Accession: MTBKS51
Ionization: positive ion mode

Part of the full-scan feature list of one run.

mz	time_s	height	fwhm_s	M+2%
553.441	994	8.5e1	10	-
403.304	994	7.8e1	13	-
625.205	994	7.6e1	9	-
684.194	994	1.3e2	4	-
616.469	994	9.6e1	6	-
709.221	994	9.4e1	3	-
685.198	994	9.4e1	4	-
527.540	994	7.4e1	10	-
714.686	994	7.3e1	8	-
686.190	994	6.4e1	4	-
498.400	995	1.5e2	14	-
683.194	995	1.4e2	3	-
614.190	995	1.2e2	10	-
716.190	995	1.2e2	4	-
345.251	995	8.1e1	8	-
679.694	995	6.7e1	9	-
712.203	995	6.7e1	2	-
732.182	995	6.0e1	3	-
556.461	995	1.9e2	7	-
638.658	995	1.7e2	5	-
671.584	995	1.4e2	6	-
611.631	995	9.3e1	8	-
539.435	995	8.9e1	5	-
429.328	995	7.2e1	7	-
395.340	995	6.3e1	6	-
402.301	995	5.4e1	3	-
404.325	995	4.5e1	6	-
664.664	996	1.7e2	5	-
712.632	996	1.3e2	14	-
645.611	996	1.1e2	6	-
582.489	996	1.1e2	23	-
422.373	996	1.1e2	12	-
403.307	996	8.2e1	2	-
406.343	996	6.3e1	16	-
693.710	996	4.7e1	6	-
717.693	996	4.7e1	4	-
615.523	996	1.9e2	5	-
542.449	996	1.7e2	3	-
498.505	996	1.6e2	6	-
744.591	996	1.3e2	3	-
655.561	996	1.0e2	3	-
730.713	996	5.2e1	4	-
526.438	997	1.9e2	8	-
464.425	997	1.8e2	4	-
657.560	997	1.7e2	4	-
599.518	997	1.5e2	4	-
668.595	997	1.2e2	7	-
610.529	997	1.2e2	4	-
411.365	997	1.0e2	20	-
598.629	997	6.5e1	3	-
603.560	997	1.7e2	13	-
451.399	997	1.6e2	6	-
426.399	997	8.8e1	5	-
458.373	997	7.7e1	22	-
273.172	997	6.9e1	27	-
483.372	997	6.8e1	5	-
687.646	997	5.9e1	3	-
716.552	997	5.3e1	5	-
486.399	998	1.1e2	11	-
696.625	998	9.7e1	3	-
665.678	998	8.5e1	5	-
584.616	998	8.0e1	9	-
719.539	998	5.7e1	4	-
413.390	998	4.7e1	5	-
601.514	999	1.9e2	4	-
495.468	999	1.8e2	5	-
635.617	999	1.8e2	9	-
559.488	999	1.8e2	12	-
516.447	999	1.5e2	5	-
515.431	999	1.4e2	16	-
569.579	999	1.3e2	5	-
541.443	999	1.2e2	5	-
397.339	999	1.1e2	7	-
483.472	999	1.0e2	4	-
442.350	999	6.5e1	7	-
553.544	999	1.9e2	7	-
437.384	999	1.7e2	40	-
637.629	999	1.5e2	5	-
473.381	999	1.5e2	3	-
654.592	999	1.4e2	4	-
459.369	999	1.3e2	4	-
652.673	999	1.2e2	3	-
669.576	999	1.2e2	14	-
419.355	999	1.0e2	6	-
716.694	999	9.1e1	10	-
788.604	999	7.2e1	3	-
745.574	999	7.0e1	4	-
839.621	999	4.8e1	5	-
167.039	1000	1.9e2	4	-
414.279	1000	1.8e2	3	-
422.364	1000	1.3e2	6	-
671.585	1000	1.2e2	3	-
261.152	1000	1.2e2	4	-
429.249	1000	1.1e2	3	-
675.662	1000	8.5e1	3	-
533.380	1000	7.8e1	5	-
499.512	1000	7.4e1	12	-
511.402	1000	7.3e1	4	-
830.640	1000	3.9e1	4	-
676.665	1000	1.9e2	19	-
664.668	1000	1.8e2	4	-
511.504	1000	1.5e2	8	-
569.478	1000	1.4e2	9	-
448.388	1000	1.4e2	6	-
751.485	1000	9.5e1	5	-
431.344	1000	6.4e1	3	-
486.496	1000	5.3e1	4	-
418.340	1000	4.7e1	5	-
543.456	1001	1.6e2	22	-
555.451	1001	1.2e2	4	-
457.356	1001	9.0e1	11	-
667.563	1001	8.1e1	4	-
749.554	1001	7.0e1	3	-
619.587	1001	1.9e2	5	-
651.663	1001	1.0e2	5	-
541.558	1001	1.0e2	9	-
625.644	1001	9.5e1	4	-
407.343	1001	8.7e1	13	-
783.584	1001	8.3e1	4	-
691.692	1001	7.4e1	4	-
313.242	1001	4.9e1	6	-
466.430	1002	1.9e2	7	-
479.429	1002	1.9e2	24	-
491.425	1002	1.9e2	7	-
467.424	1002	1.7e2	2	-
501.410	1002	1.6e2	23	-
559.495	1002	1.4e2	5	-
623.627	1002	1.4e2	7	-
394.332	1002	1.3e2	5	-
460.381	1002	1.1e2	9	-
611.618	1002	9.8e1	5	-
273.174	1002	6.5e1	5	-
383.332	1002	6.4e1	10	-
485.489	1002	4.4e1	5	-
629.549	1002	1.6e2	4	-
599.524	1002	1.5e2	8	-
555.567	1002	1.3e2	9	-
704.688	1002	1.1e2	11	-
426.406	1002	9.5e1	9	-
675.656	1002	8.7e1	4	-
689.675	1002	7.8e1	6	-
472.385	1002	7.5e1	9	-
790.594	1002	6.8e1	7	-
705.702	1002	6.6e1	5	-
732.562	1002	4.9e1	5	-
613.531	1003	1.7e2	4	-
649.645	1003	1.3e2	9	-
702.682	1003	1.0e2	9	-
556.584	1003	9.9e1	12	-
595.492	1003	8.9e1	4	-
639.663	1003	7.7e1	5	-
694.716	1003	6.7e1	7	-
651.550	1003	6.6e1	8	-
616.456	1003	6.3e1	4	-
561.513	1003	1.9e2	6	-
526.435	1003	1.9e2	17	-
451.394	1003	1.7e2	9	-
545.481	1003	1.7e2	11	-
726.645	1003	1.2e2	11	-
335.285	1003	1.1e2	4	-
653.551	1003	9.8e1	9	-
419.338	1003	8.1e1	4	-
355.305	1003	6.6e1	4	-
470.371	1003	5.7e1	10	-
217.110	1003	5.4e1	24	-
833.639	1003	4.1e1	5	-
542.564	1004	8.6e1	8	-
456.455	1004	8.2e1	4	-
345.246	1004	4.8e1	6	-
716.555	1004	8.2e1	9	-
377.305	1004	8.0e1	3	-
417.320	1004	7.6e1	5	-
444.360	1004	7.1e1	5	-
499.505	1004	6.8e1	4	-
750.562	1004	5.2e1	3	-
401.292	1005	1.7e2	42	-
585.495	1005	1.6e2	6	-
635.627	1005	1.5e2	8	-
690.674	1005	1.4e2	6	-
474.398	1005	1.1e2	4	-
744.586	1005	9.7e1	24	-
354.297	1005	9.4e1	30	-
680.579	1005	6.5e1	4	-
769.635	1005	5.3e1	4	-
384.358	1005	5.0e1	3	-
475.395	1005	1.6e2	12	-
369.322	1005	9.4e1	45	-
495.461	1006	1.8e2	11	-
672.636	1006	1.6e2	4	-
410.363	1006	1.5e2	10	-
682.629	1006	1.1e2	5	-
357.265	1006	1.0e2	14	-
652.565	1006	9.5e1	4	-
609.517	1006	9.3e1	4	-
772.585	1006	5.5e1	5	-
671.583	1006	1.5e2	7	-
446.362	1006	1.1e2	17	-
727.638	1006	9.1e1	6	-
718.715	1006	8.0e1	12	-
514.538	1006	6.7e1	7	-
